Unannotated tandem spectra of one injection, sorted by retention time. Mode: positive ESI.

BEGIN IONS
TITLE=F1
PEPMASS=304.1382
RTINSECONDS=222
130.0631 17
147.1148 12
167.0717 8
182.0963 10
183.1004 20
196.1121 20
197.1184 100
198.1168 11
204.0671 7
211.1323 19
END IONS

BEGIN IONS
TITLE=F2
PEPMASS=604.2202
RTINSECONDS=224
197.1170 8
210.1273 12
211.1342 100
212.1377 13
352.1873 4
END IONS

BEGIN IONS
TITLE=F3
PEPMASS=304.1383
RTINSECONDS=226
146.0596 6
182.0945 8
183.1017 13
196.1109 13
197.1183 100
198.1215 19
211.1346 6
228.1379 12
END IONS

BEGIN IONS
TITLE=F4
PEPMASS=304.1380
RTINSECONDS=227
146.0595 6
182.0938 8
183.1009 16
196.1088 11
197.1182 100
198.1207 15
211.1349 7
228.1334 4
END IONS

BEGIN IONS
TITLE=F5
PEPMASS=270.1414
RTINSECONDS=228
182.0968 14
183.1032 100
184.1075 14
END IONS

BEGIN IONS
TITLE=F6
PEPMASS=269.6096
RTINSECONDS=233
132.0468 7
166.0766 26
169.0838 10
170.0977 7
182.0962 21
183.1034 100
184.1083 65
199.0724 40
225.0996 9
229.1030 7
END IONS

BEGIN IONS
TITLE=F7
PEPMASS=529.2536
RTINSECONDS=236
182.0960 8
183.1024 100
184.1058 15
240.1232 33
241.1277 6
END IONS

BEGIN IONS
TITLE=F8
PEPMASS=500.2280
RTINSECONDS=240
196.1116 11
197.1180 100
198.1218 12
END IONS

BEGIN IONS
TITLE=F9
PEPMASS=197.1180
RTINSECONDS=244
154.0769 18
155.0822 55
166.0735 13
167.0829 12
168.0915 8
181.0859 35
182.0943 60
183.0988 14
195.1001 8
197.1180 100
END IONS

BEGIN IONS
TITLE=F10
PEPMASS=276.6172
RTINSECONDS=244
119.0725 5
169.0886 5
182.0960 19
183.1020 100
184.1072 20
196.1121 4
197.1174 28
198.1237 7
272.1430 4
END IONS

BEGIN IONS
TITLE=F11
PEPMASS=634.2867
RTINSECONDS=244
183.1028 100
197.1189 20
207.1017 47
224.1073 14
225.1140 83
249.1075 17
309.1317 12
345.1509 19
538.2444 11
616.2734 9
END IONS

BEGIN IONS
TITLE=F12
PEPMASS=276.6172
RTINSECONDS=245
182.0950 18
183.1024 100
184.1056 31
196.1086 8
197.1168 65
198.1238 13
END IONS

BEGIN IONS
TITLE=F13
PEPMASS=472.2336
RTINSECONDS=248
182.0959 12
183.1024 100
184.1056 15
END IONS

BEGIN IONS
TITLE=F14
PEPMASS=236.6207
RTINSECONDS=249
166.0764 29
167.0806 8
181.0869 9
182.0956 16
183.1025 100
184.1068 18
199.0736 17
END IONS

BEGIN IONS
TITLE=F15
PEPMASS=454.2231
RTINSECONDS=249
182.0949 12
183.1022 100
184.1038 14
END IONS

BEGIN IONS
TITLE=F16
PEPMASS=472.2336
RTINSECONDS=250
182.0956 12
183.1024 100
184.1059 13
END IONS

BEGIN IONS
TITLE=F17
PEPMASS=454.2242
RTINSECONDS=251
156.0761 11
183.1021 100
184.1055 14
269.1130 10
333.1674 17
334.1767 12
338.1370 10
351.1830 23
369.1941 11
370.1913 14
END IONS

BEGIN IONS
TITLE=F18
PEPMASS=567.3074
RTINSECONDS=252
211.1342 28
213.1129 100
214.1163 13
230.1537 54
261.1502 13
278.1760 38
356.1179 11
550.2806 44
551.2841 18
567.3062 12
END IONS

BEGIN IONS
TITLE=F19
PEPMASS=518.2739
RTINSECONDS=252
183.1045 7
196.1143 5
197.1182 32
198.1201 6
210.1249 8
211.1336 100
212.1376 20
227.1309 8
456.2768 6
516.2648 7
END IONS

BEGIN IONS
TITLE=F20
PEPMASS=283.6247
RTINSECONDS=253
183.1033 8
196.1120 15
197.1181 100
198.1216 21
211.1345 19
212.1391 14
END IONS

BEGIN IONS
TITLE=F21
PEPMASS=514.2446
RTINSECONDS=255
197.1183 11
210.1272 12
211.1340 100
212.1376 14
END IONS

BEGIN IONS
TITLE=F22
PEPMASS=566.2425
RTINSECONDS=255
195.1024 14
196.1091 8
197.1172 5
210.1278 11
211.1336 100
212.1375 13
277.0754 20
278.0765 5
550.2809 4
END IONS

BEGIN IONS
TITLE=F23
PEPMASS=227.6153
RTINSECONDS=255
81.0685 5
144.0446 7
166.0758 24
167.0771 6
172.0379 10
181.0857 10
182.0948 13
183.1021 100
184.1073 11
199.0725 19
END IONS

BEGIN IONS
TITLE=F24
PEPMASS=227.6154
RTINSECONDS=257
116.0480 6
166.0774 26
167.0787 7
169.0890 8
172.0379 9
181.0887 19
182.0954 16
183.1024 100
184.1065 24
199.0750 10
END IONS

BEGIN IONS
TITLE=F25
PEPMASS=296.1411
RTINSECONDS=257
120.0810 14
182.0939 13
183.1021 24
196.1104 9
197.1180 100
198.1208 15
230.1524 14
END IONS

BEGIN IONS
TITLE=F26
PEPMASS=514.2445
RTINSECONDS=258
197.1186 8
210.1270 12
211.0973 8
211.1338 100
212.1369 14
END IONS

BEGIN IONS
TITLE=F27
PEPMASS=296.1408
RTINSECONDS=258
120.0811 9
164.0711 5
182.0937 12
183.1023 32
196.1106 15
197.1185 100
198.1216 22
209.1210 7
230.1555 24
232.1348 5
END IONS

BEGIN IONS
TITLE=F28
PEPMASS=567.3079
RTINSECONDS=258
195.1026 16
196.1084 12
197.1132 6
234.1243 5
277.0749 19
277.1717 14
278.1761 100
279.1792 21
280.1534 6
550.2704 5
END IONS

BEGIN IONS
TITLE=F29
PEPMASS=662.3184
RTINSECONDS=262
129.1006 5
183.1029 11
197.1187 8
210.1295 10
211.1332 100
212.1402 20
225.1128 9
605.3186 5
644.3051 4
END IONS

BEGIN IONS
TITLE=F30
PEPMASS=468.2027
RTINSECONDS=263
182.0956 11
183.1022 100
184.1052 11
END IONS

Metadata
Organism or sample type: Mus musculus
Instrument: impact
Study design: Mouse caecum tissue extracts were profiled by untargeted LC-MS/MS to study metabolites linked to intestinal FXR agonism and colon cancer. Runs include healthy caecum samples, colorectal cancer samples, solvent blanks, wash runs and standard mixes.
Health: healthy
Extract: methanol-water (1:1)
Material: caecum tissue
Method: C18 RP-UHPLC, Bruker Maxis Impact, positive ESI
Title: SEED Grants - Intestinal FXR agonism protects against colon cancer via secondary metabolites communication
